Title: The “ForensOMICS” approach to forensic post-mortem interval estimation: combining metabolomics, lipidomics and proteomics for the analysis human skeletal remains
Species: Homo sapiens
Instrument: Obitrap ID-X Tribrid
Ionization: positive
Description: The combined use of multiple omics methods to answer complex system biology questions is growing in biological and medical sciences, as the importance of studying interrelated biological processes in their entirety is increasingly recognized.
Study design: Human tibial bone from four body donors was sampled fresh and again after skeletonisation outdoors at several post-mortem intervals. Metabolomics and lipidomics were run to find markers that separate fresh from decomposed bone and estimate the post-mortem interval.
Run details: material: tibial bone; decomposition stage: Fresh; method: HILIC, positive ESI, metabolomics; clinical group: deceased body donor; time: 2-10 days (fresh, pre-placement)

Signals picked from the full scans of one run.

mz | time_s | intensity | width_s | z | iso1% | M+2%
216.9219 | 573 | 1.0e5 | 29 | - | - | -
702.8609 | 573 | 6.0e4 | 10 | - | - | -
420.8842 | 573 | 6.0e4 | 14 | - | - | -
158.9635 | 574 | 2.1e5 | 25 | - | - | -
352.8967 | 574 | 4.9e4 | 21 | - | - | -
624.8450 | 574 | 4.1e4 | 11 | - | - | -
143.0810 | 574 | 3.9e4 | 5 | - | - | -
236.1484 | 574 | 1.1e5 | 4 | - | - | -
424.8961 | 574 | 7.4e4 | 19 | - | - | -
696.4356 | 574 | 6.5e4 | 95 | - | - | -
731.4558 | 574 | 5.5e4 | 10 | 1 | 24 | -
533.7163 | 574 | 4.7e4 | 5 | - | - | -
553.8521 | 574 | 4.3e4 | 10 | - | - | -
243.1443 | 577 | 5.7e4 | 5 | - | - | -
265.1261 | 578 | 1.6e5 | 5 | - | - | -
217.1288 | 578 | 7.0e4 | 5 | - | - | -
168.0737 | 579 | 5.1e4 | 6 | - | - | -
148.0422 | 579 | 5.1e4 | 5 | - | - | -
397.2188 | 580 | 3.9e4 | 5 | - | - | -
638.4694 | 581 | 6.2e4 | 17 | - | - | -
665.4171 | 581 | 5.5e4 | 17 | - | - | -
353.8682 | 581 | 4.7e4 | 15 | - | - | -
355.1968 | 581 | 4.5e4 | 5 | - | - | -
399.2346 | 581 | 4.2e4 | 6 | - | - | -
709.9447 | 581 | 4.1e4 | 13 | - | - | -
173.4619 | 582 | 6.7e4 | 5 | - | - | -
330.1873 | 582 | 4.2e4 | 5 | - | - | -
182.0894 | 582 | 6.5e4 | 3 | - | - | -
378.1744 | 582 | 5.7e4 | 3 | - | - | -
356.1920 | 583 | 1.0e5 | 4 | - | - | -
173.4603 | 583 | 7.5e4 | 5 | - | - | -
948.7159 | 583 | 5.0e4 | 30 | - | - | -
328.1964 | 583 | 4.9e4 | 6 | - | - | -
775.4821 | 583 | 4.3e4 | 14 | - | - | -
122.0807 | 585 | 7.2e4 | 5 | - | - | -
396.2234 | 585 | 6.5e4 | 6 | - | - | -
259.1505 | 585 | 5.7e4 | 6 | - | - | -
350.1791 | 586 | 5.9e4 | 5 | - | - | -
239.1107 | 586 | 5.1e4 | 5 | - | - | -
233.0865 | 586 | 5.0e4 | 3 | - | - | -
407.2007 | 586 | 6.7e4 | 4 | - | - | -
173.4598 | 586 | 5.5e4 | 3 | - | - | -
366.1744 | 586 | 4.3e4 | 6 | - | - | -
336.1632 | 586 | 4.1e4 | 4 | - | - | -
176.0400 | 587 | 3.2e5 | 4 | - | - | -
312.0144 | 587 | 1.3e5 | 5 | - | - | -
329.0910 | 587 | 7.0e4 | 3 | - | - | -
244.0272 | 587 | 6.5e4 | 4 | - | - | -
447.9893 | 587 | 5.2e4 | 4 | - | - | -
298.9801 | 587 | 4.6e4 | 4 | - | - | -
136.0476 | 588 | 2.9e5 | 4 | - | - | -
154.0582 | 588 | 2.7e5 | 4 | - | - | -
490.2374 | 588 | 7.5e4 | 3 | 1 | 25 | -
210.0842 | 588 | 6.5e4 | 4 | - | - | -
133.0732 | 588 | 6.3e4 | 4 | - | - | -
307.1091 | 588 | 5.8e4 | 3 | - | - | -
114.0658 | 588 | 5.4e4 | 7 | - | - | -
380.0025 | 588 | 4.1e4 | 4 | - | - | -
307.1367 | 589 | 1.7e5 | 4 | 1 | 11 | -
244.1284 | 589 | 1.2e5 | 5 | 1 | 11 | -
188.1023 | 589 | 6.2e4 | 5 | - | - | -
285.1548 | 589 | 9.7e4 | 5 | - | - | -
322.1476 | 589 | 5.9e4 | 5 | - | - | -
161.0915 | 590 | 1.2e5 | 4 | - | - | -
205.0552 | 590 | 6.8e4 | 4 | - | - | -
300.1657 | 590 | 4.7e4 | 5 | - | - | -
341.1812 | 591 | 1.4e5 | 6 | 1 | 14 | -
315.1653 | 591 | 4.0e4 | 5 | - | - | -
508.6588 | 592 | 3.9e4 | 4 | - | - | -
198.0867 | 593 | 1.9e5 | 4 | - | - | -
146.9798 | 593 | 8.6e4 | 41 | - | - | -
118.0858 | 594 | 3.6e5 | 15 | - | - | -
174.4589 | 594 | 1.5e5 | 9 | 3 | 33 | -
299.1704 | 594 | 4.3e4 | 5 | - | - | -
256.1506 | 594 | 4.0e4 | 10 | 2 | 46 | -
469.2394 | 595 | 5.7e4 | 5 | - | - | -
168.0737 | 598 | 9.1e4 | 4 | - | - | -
398.2026 | 599 | 7.2e4 | 4 | - | - | -
126.0545 | 600 | 3.7e5 | 20 | - | - | -
287.2180 | 600 | 6.5e4 | 4 | - | - | -
253.1262 | 600 | 6.5e4 | 3 | - | - | -
393.1852 | 600 | 4.4e4 | 3 | - | - | -
265.1557 | 600 | 4.3e4 | 8 | - | - | -
129.0653 | 601 | 1.4e5 | 4 | - | - | -
173.4623 | 601 | 5.7e4 | 12 | - | - | -
372.1873 | 602 | 6.4e4 | 5 | - | - | -
173.4592 | 602 | 4.2e4 | 11 | - | - | -
118.0857 | 602 | 3.5e5 | 5 | - | - | -
382.2080 | 602 | 4.2e4 | 9 | - | - | -
509.2701 | 602 | 4.0e4 | 3 | - | - | -
126.0544 | 604 | 3.3e5 | 5 | - | - | -
200.1751 | 604 | 9.1e4 | 4 | - | - | -
535.9001 | 604 | 6.3e4 | 7 | - | - | -
478.9737 | 604 | 4.2e4 | 10 | - | - | -
301.1497 | 605 | 7.5e4 | 5 | - | - | -
176.0288 | 606 | 7.9e4 | 7 | - | - | -
312.0032 | 606 | 5.4e4 | 5 | - | - | -
118.0858 | 606 | 3.5e5 | 8 | - | - | -
508.3242 | 606 | 4.8e4 | 17 | - | - | -
255.2171 | 608 | 2.6e5 | 5 | 1 | 14 | -
